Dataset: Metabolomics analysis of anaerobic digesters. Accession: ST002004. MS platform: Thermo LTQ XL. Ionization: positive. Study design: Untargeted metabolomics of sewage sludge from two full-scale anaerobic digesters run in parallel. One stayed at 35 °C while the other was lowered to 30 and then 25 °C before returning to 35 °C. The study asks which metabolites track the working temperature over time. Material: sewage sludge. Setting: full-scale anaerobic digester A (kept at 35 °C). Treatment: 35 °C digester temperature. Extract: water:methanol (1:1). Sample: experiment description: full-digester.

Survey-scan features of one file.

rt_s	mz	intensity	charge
589	716.359	9.5e3	-
590	104.107	1.4e4	-
590	182.031	1.2e4	-
590	742.927	9.3e3	-
590	270.093	8.9e3	-
591	305.047	1.3e5	1
591	322.073	7.3e4	-
591	189.123	3.4e4	-
591	178.125	3.3e4	-
591	204.141	1.8e4	-
591	354.040	1.7e4	-
591	299.036	1.6e4	-
591	286.097	1.4e4	-
591	484.306	1.2e4	-
592	260.160	3.1e4	-
592	72.080	2.4e4	-
592	150.094	1.4e4	-
592	156.041	1.2e4	-
592	391.284	1.1e4	-
592	327.029	1.0e4	-
593	288.117	2.8e4	-
593	105.042	1.8e4	-
593	515.301	1.7e4	3
593	774.402	1.5e4	1
593	775.987	1.2e4	-
593	593.201	1.0e4	-
593	750.421	9.8e3	-
594	523.301	2.6e4	1
594	763.937	2.3e4	2
594	785.949	2.1e4	-
594	508.659	2.0e4	-
594	753.472	1.9e4	2
594	289.110	1.3e4	-
594	717.443	1.2e4	-
594	199.180	9.8e3	-
594	529.978	9.0e3	-
595	60.044	3.6e5	-
595	88.075	1.1e5	-
595	146.093	2.7e4	-
595	498.980	1.8e4	3
